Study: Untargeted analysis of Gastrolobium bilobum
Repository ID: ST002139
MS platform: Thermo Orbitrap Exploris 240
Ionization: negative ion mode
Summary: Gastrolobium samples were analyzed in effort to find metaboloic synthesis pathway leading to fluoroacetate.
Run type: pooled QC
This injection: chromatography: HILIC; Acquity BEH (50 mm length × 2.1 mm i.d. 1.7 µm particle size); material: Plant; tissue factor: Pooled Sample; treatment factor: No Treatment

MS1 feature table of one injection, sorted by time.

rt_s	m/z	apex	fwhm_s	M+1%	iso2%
92	310.0640	8.5e4	2	-	-
92	330.0689	6.8e4	2	-	-
92	270.0837	6.7e4	2	-	-
92	190.0722	6.5e4	3	-	-
92	356.0518	6.1e4	2	-	-
92	153.0307	4.5e4	3	-	-
92	148.0074	4.5e4	1	-	-
92	408.0654	4.4e4	1	-	-
92	217.0299	4.8e5	4	-	-
92	277.1558	1.1e5	1	-	-
92	330.0473	8.4e4	6	-	-
92	275.0712	4.9e4	1	-	-
92	128.9286	4.6e4	4	-	-
92	325.1843	3.4e4	9	-	-
93	469.1119	1.9e5	2	25	33
93	285.1191	1.7e5	2	-	-
93	496.1307	1.6e5	1	-	-
93	188.0929	7.2e4	2	-	-
93	343.0459	5.5e4	4	-	-
93	521.1779	4.5e4	5	-	-
93	173.0455	4.4e4	9	-	-
93	113.0244	4.1e4	4	-	-
93	137.9867	3.7e4	6	-	-
93	112.9993	3.7e4	8	-	-
93	343.1038	3.4e4	1	-	-
93	179.0561	3.3e5	5	-	-
93	214.0569	2.4e5	2	-	-
93	265.0541	2.1e5	2	-	-
93	385.0994	1.2e5	2	-	-
93	317.1118	1.2e5	2	-	-
93	389.0423	8.4e4	2	-	-
93	306.0796	7.5e4	1	-	-
93	405.1645	7.3e4	1	-	-
93	318.0597	7.1e4	1	-	-
93	333.0988	4.9e4	1	-	-
93	441.1897	4.8e4	3	-	-
93	116.9285	4.6e5	2	-	-
93	389.1818	1.8e5	2	29	-
93	451.2186	7.9e4	2	-	-
93	315.0505	7.4e4	2	-	-
93	344.9792	6.1e4	8	-	-
93	161.9136	3.7e4	6	-	-
93	335.0499	3.5e4	2	-	-
93	194.9058	3.9e5	6	-	-
93	275.0779	8.2e4	1	-	-
93	149.0456	8.1e4	4	-	-
93	287.0021	7.1e4	3	-	-
93	259.1299	7.0e4	1	-	-
93	272.8833	6.9e4	6	-	-
93	468.2091	5.2e4	2	-	-
93	170.9970	4.7e4	2	-	-
93	261.0551	4.3e4	1	-	-
93	101.0244	4.0e4	12	-	-
93	240.8709	3.8e4	5	-	-
93	168.9810	3.7e4	3	-	-
94	150.0422	1.4e5	1	-	-
94	324.0603	7.5e4	1	-	-
94	278.0006	6.1e4	5	-	-
94	351.0795	5.6e4	1	-	-
94	195.8552	5.4e4	6	-	-
94	280.0464	2.0e5	1	-	-
94	362.9698	1.7e5	17	-	-
94	343.1397	9.2e4	2	-	-
94	218.0286	7.5e4	3	-	-
94	209.9342	7.3e4	3	-	-
94	313.9311	7.0e4	5	-	-
94	509.2244	6.5e4	1	-	-
94	288.9089	6.4e4	2	-	-
94	185.9474	4.4e4	9	-	-
94	311.1690	4.2e4	6	-	-
94	131.0350	4.0e4	9	-	-
94	254.0067	3.5e4	5	-	-
94	358.0993	3.0e5	1	-	-
94	172.9579	1.3e5	4	-	-
94	286.9120	9.8e4	5	-	-
94	195.0510	9.1e4	7	-	-
94	411.1065	9.0e4	1	-	-
94	421.1350	8.2e4	1	-	-
94	438.1252	7.9e4	1	-	-
94	129.9758	6.8e4	3	-	-
94	563.1619	6.0e4	1	-	-
94	238.9317	4.5e4	3	-	-
95	269.0546	3.2e5	2	9	32
95	208.9859	2.3e5	6	-	-
95	118.9926	1.9e5	17	-	-
95	296.0736	1.5e5	2	-	-
95	144.9775	1.2e5	4	-	-
95	341.1090	1.0e5	2	-	-
95	248.9605	8.9e4	3	-	-
95	98.9719	8.4e4	6	-	-
95	332.1354	8.0e4	1	-	-
95	180.8997	7.7e4	4	-	-
95	104.9539	5.9e4	5	-	-
95	409.0966	5.9e4	1	-	-
95	473.2027	4.8e4	1	-	-
95	145.0507	4.5e4	6	-	-
95	210.9693	4.3e4	6	-	-
95	416.0447	4.3e4	2	-	-
95	518.1303	4.1e4	1	-	-
95	296.9815	4.0e4	8	-	-
95	378.1407	1.6e5	2	-	-
95	368.1118	1.5e5	1	-	-
95	102.9568	1.5e5	4	-	-
95	142.9818	8.6e4	8	-	-
95	180.9731	8.1e4	3	-	-
95	146.9387	7.5e4	8	-	-
95	307.0163	6.9e4	7	-	-
95	210.0772	6.4e4	2	-	-
95	370.1091	5.7e4	1	-	-
95	174.9561	4.7e4	8	-	-
95	197.9632	4.2e4	5	-	-
95	187.0975	4.1e4	12	-	-
95	235.9262	3.7e4	10	-	-
95	302.0661	3.6e4	1	-	-
95	175.9418	3.5e4	3	-	-
95	146.9660	3.0e5	6	-	-
95	266.0897	1.6e5	1	-	-
95	217.0356	1.5e5	1	-	-
95	395.1308	9.9e4	1	-	-
95	250.9816	6.0e4	4	-	-
95	286.9509	5.5e4	6	-	-
95	351.1198	5.4e4	1	-	-
95	157.9313	4.6e4	7	-	-
95	373.1866	4.5e4	1	-	-
95	335.8910	3.5e4	3	-	-
95	201.9062	3.4e4	2	-	-
95	300.0937	4.6e5	1	-	-
95	190.9285	2.0e5	6	-	-
95	479.1406	1.5e5	2	-	-
95	171.9469	1.3e5	6	-	-
95	351.0911	1.2e5	1	-	-
95	188.9418	9.6e4	7	-	-
95	187.0193	8.9e4	5	-	-
95	119.0350	7.0e4	2	-	-
95	258.9159	5.4e4	5	-	-
95	194.9887	5.0e4	5	-	-
95	264.9344	3.6e4	4	-	-
96	229.9372	3.6e5	6	-	-
96	496.1311	1.9e5	1	-	-
96	233.9295	1.4e5	9	-	-
96	118.9242	1.3e5	1	-	-
96	68.9958	1.2e5	9	-	-
96	193.0718	4.2e4	5	-	-
96	291.8574	3.4e4	5	-	-
96	187.8610	3.7e5	1	-	-
96	189.8580	2.2e5	3	-	-
96	229.9971	1.5e5	18	-	-
96	493.1567	1.2e5	1	-	-
96	299.9192	9.9e4	6	-	-
96	119.9470	9.7e4	3	-	-
96	483.1278	3.4e5	2	-	-
96	301.8631	2.6e5	2	-	-
96	212.0565	2.1e5	2	-	-
96	215.8687	2.0e5	1	-	-
96	199.7929	1.9e5	2	-	-
96	283.0613	1.8e5	1	-	-
96	143.0714	1.3e5	1	-	-
96	217.8655	1.1e5	1	-	-
97	127.0261	5.3e5	1	-	-
97	263.8894	4.4e5	2	-	-
97	177.9130	3.3e5	2	-	-
97	236.0507	2.4e5	1	-	-
97	211.8741	2.4e5	2	-	-
97	119.9075	2.4e5	1	-	-
97	222.9029	2.4e5	1	-	-
97	144.0303	2.2e5	1	-	-
97	161.8500	1.8e5	1	-	-
97	128.9992	1.7e5	1	-	-
97	163.8470	1.7e5	2	-	-
97	265.8862	1.2e5	2	-	-
97	156.8472	1.1e5	1	-	-
97	165.8946	9.7e4	2	-	-
97	162.8348	9.5e4	1	-	-
97	125.8733	9.4e4	2	-	-
97	232.8537	5.2e5	2	-	-
97	175.8398	5.2e5	1	-	-
97	173.8426	5.0e5	2	-	-
97	94.9250	4.4e5	2	-	-
97	260.8158	4.4e5	2	21	-
97	70.9461	4.3e5	2	-	-
97	233.1031	4.1e5	2	-	-
97	163.8974	3.9e5	2	-	-
97	72.9431	2.6e5	2	-	-
97	234.8507	2.6e5	2	-	-
97	331.0803	2.1e5	1	-	-
97	178.8339	1.9e5	1	-	-
97	177.8369	1.6e5	2	-	-
97	180.0665	1.4e5	1	-	-
97	259.1188	1.3e5	2	-	-
97	173.8287	1.2e5	2	-	-
97	137.8737	1.0e5	2	-	-
97	237.0801	9.7e4	2	-	-
97	203.0308	9.5e4	1	-	-
97	220.8455	7.5e4	2	-	-
97	151.8741	5.4e5	2	-	-
97	288.1355	4.6e5	1	-	-
97	365.0643	4.2e5	1	-	-
97	212.9275	3.8e5	1	-	-
97	96.9696	3.3e5	2	-	-
97	324.1122	2.9e5	1	-	-
97	268.9014	2.1e5	1	-	-
97	290.9047	2.1e5	1	-	-
97	170.8481	2.0e5	2	-	-
97	132.9463	2.0e5	1	-	-
97	335.7965	1.9e5	2	-	-
97	397.1140	1.8e5	1	-	-
97	213.8713	1.8e5	2	-	-
97	197.0455	1.7e5	1	-	-
97	223.8394	1.4e5	2	-	-
97	87.9726	1.2e5	1	-	-
97	216.8768	1.1e5	2	-	-
97	199.0369	1.1e5	2	-	-
97	209.9342	4.4e5	1	-	-
97	135.8948	4.2e5	2	-	-
97	191.0561	3.7e5	2	-	-
97	185.0222	2.8e5	8	-	-
97	211.9308	2.2e5	1	-	-
97	132.9002	2.0e5	2	-	-
97	177.8600	1.8e5	2	-	-
97	142.9730	1.8e5	1	-	-
97	140.9759	1.7e5	1	-	-
97	137.8919	1.6e5	2	-	-
97	236.7993	1.4e5	1	-	-
97	299.8197	1.0e5	1	-	-
97	158.0459	9.7e4	2	-	-
98	202.9289	3.3e5	1	-	-
98	236.9295	3.2e5	1	-	-
98	136.8631	2.8e5	2	-	-
98	265.8510	2.1e5	3	-	-
98	178.8589	2.0e5	2	-	-
98	247.0724	2.0e5	1	-	-
98	191.8164	1.9e5	1	-	-
98	182.8616	1.5e5	1	-	-
98	234.8028	9.2e4	1	-	-
98	283.8172	1.8e5	1	-	-
98	317.1010	1.7e5	2	-	-
98	267.8479	1.4e5	3	-	-
98	158.8629	1.3e5	1	-	-
98	99.0088	8.4e4	1	-	-
98	236.0566	4.0e5	1	-	-
98	177.9032	3.7e5	2	-	-
98	184.8318	3.2e5	1	-	-
98	182.8345	2.7e5	1	-	-
98	90.9997	2.6e5	2	-	-
98	214.8798	2.5e5	2	-	-
98	218.9651	1.7e5	2	-	-
98	211.8852	1.1e5	2	-	-
98	112.8961	8.1e4	1	-	-
99	89.0244	3.2e5	3	-	-
99	120.9278	3.0e5	1	-	-
99	286.8535	2.3e5	1	-	-
99	370.8147	2.1e5	1	-	-
99	288.8508	1.3e5	1	-	-
99	372.8124	1.2e5	1	-	-
99	716.6889	7.9e4	2	56	-
99	468.8016	4.4e4	2	-	-
100	548.7663	3.9e5	2	10	50
100	632.7277	1.5e5	2	14	58
100	843.6305	7.3e4	1	61	-
100	384.8403	5.6e4	1	-	-
100	300.8783	4.6e4	1	-	-
100	552.7631	3.9e4	2	-	-
100	759.6694	9.7e4	1	62	-
100	802.6498	6.8e4	1	-	-
100	842.6318	6.3e4	1	-	-
100	758.6699	4.9e4	2	-	-
100	884.6109	4.3e4	1	-	-
100	233.0931	7.9e4	1	-	-
100	77.0044	5.1e4	5	-	-
100	886.6107	5.0e4	1	-	-
100	120.0316	2.0e5	1	-	-
100	800.6500	6.7e4	1	-	-
100	801.6496	6.6e4	2	-	-
100	68.0016	1.5e5	1	-	-
100	66.0098	1.1e5	1	-	-
100	718.6871	6.5e4	2	-	-
101	287.0440	2.2e5	1	12	-
101	371.0055	7.1e4	1	-	-
101	538.7376	7.0e4	1	-	-
101	454.7760	1.1e5	1	-	-
101	467.1670	8.3e4	1	-	-
101	540.7355	4.6e4	1	-	-
101	446.7447	3.4e4	1	-	-
101	141.0670	2.3e5	1	-	-
101	150.0421	2.3e5	1	-	-
101	370.8149	1.7e5	2	-	-
101	288.8510	9.8e4	3	-	-
101	372.8124	8.7e4	2	-	-
101	374.8105	3.3e4	1	-	-
101	444.7477	3.3e4	2	-	-
101	286.8535	1.7e5	4	-	-
101	164.0717	1.0e5	1	-	-
101	120.9278	6.3e4	4	-	-
101	278.8220	6.2e4	1	-	-
101	276.8246	5.0e4	3	-	-
101	360.7861	4.6e4	2	-	-
101	283.1034	4.1e4	2	-	-
101	202.8923	3.8e4	3	-	-
101	193.0718	3.8e4	7	-	-
101	217.0121	3.6e4	4	-	-
101	483.2083	3.6e4	1	-	-
102	100.9336	4.7e5	6	-	-
102	144.9234	4.1e5	1	-	-
102	242.0782	2.8e5	1	12	-
102	288.0838	2.8e5	1	-	-
102	218.0306	2.1e5	3	-	-
102	195.0511	1.3e5	5	-	-
102	271.1062	9.5e4	1	-	-
102	165.0225	9.2e4	4	-	-
102	134.0472	8.5e4	6	-	-
102	108.9020	5.6e4	3	-	-
102	563.1022	5.2e4	1	-	-
102	229.1557	5.0e4	2	-	-
102	371.1195	3.6e4	1	-	-
102	362.7836	3.5e4	3	-	-
102	469.1117	2.0e5	1	-	-
102	327.1297	1.9e5	1	-	-
102	156.0667	1.8e5	1	-	-
102	547.1284	8.9e4	1	-	-
102	278.0551	7.1e4	1	-	-
102	147.0663	7.1e4	4	-	-
102	100.0041	6.7e4	3	-	-
102	175.0613	6.0e4	3	-	-
102	471.1085	5.2e4	1	-	-
102	317.1009	5.2e4	1	-	-
102	338.0053	5.1e4	2	-	-
102	300.0490	4.9e4	2	-	-
102	166.0510	4.3e4	2	-	-
102	242.1035	3.7e4	1	-	-
102	161.0820	3.5e4	2	-	-
102	173.9262	9.9e4	3	-	-
102	174.0772	7.0e4	2	-	-
102	285.1192	6.6e4	2	-	-
102	254.0670	6.1e4	1	-	-
102	101.9338	6.0e4	5	-	-
102	319.1147	5.7e4	1	-	-
102	181.0177	3.6e4	7	-	-
102	89.0244	5.2e5	2	-	-
102	144.9235	4.1e5	5	-	-
102	265.0543	1.5e5	2	-	-
102	158.0459	1.0e5	3	-	-
102	170.8709	5.1e4	3	-	-
102	241.0930	3.7e4	1	-	-
102	346.8093	3.4e4	4	-	-
103	279.0834	3.6e5	2	18	-
103	143.0462	2.7e5	2	12	-
103	462.1649	2.1e5	1	-	-
103	446.1910	1.7e5	1	22	-
103	296.0736	1.7e5	2	-	-
103	414.1803	7.8e4	1	-	-
103	162.8392	6.0e4	2	-	-
103	145.9236	5.5e4	6	-	-
103	367.1359	5.4e4	2	-	-
103	347.0709	1.4e5	2	-	-
103	142.0510	6.5e4	2	-	-
103	160.8421	6.5e4	2	-	-
103	236.0879	4.5e4	1	-	-
103	165.0591	3.6e4	2	-	-
103	243.0622	4.6e5	2	8	-
103	249.0953	1.7e5	1	-	-
103	239.0667	7.9e4	1	-	-
103	167.0657	6.0e4	2	-	-
103	237.0802	3.5e4	2	-	-
103	203.0224	2.9e5	1	-	-
103	161.0456	2.7e5	2	7	8
103	385.1352	1.4e5	1	-	-
103	262.8478	3.7e4	3	-	-
104	319.1334	2.4e5	1	-	-
104	232.1190	1.8e5	1	-	-
104	411.1065	1.5e5	1	-	-
104	365.1388	1.4e5	1	-	-
104	547.1669	1.0e5	1	-	-
104	206.0493	5.9e4	2	-	-
104	422.8287	5.4e4	2	-	-
104	438.8024	4.9e4	5	-	-
104	440.8001	4.6e4	1	-	-
104	260.8509	3.5e4	3	-	-
104	421.1352	4.9e5	1	22	-
104	553.1562	1.2e5	1	-	-
104	375.1298	1.1e5	1	-	-
104	327.1086	1.0e5	1	-	-
104	448.8314	8.5e4	4	-	-
104	489.1224	7.1e4	1	-	-
104	323.1186	5.5e4	1	-	-
104	356.8387	5.0e4	4	-	-
104	193.0354	4.0e4	7	-	-
104	310.1145	3.2e5	1	10	-
104	364.8697	2.2e5	3	-	-
104	270.8796	1.2e5	4	-	-
104	354.8410	9.4e4	5	-	-
104	302.0994	6.0e4	1	-	-
104	358.8513	4.9e4	5	-	-
104	532.7925	3.8e4	4	-	-
104	233.0965	4.2e5	1	-	-
104	341.0879	1.7e5	1	-	-
104	432.8572	8.0e4	3	-	-
104	300.0857	6.9e4	2	-	-
104	175.0248	6.2e4	2	-	-
104	378.1020	5.3e4	2	-	-
104	282.9063	5.0e4	3	-	-
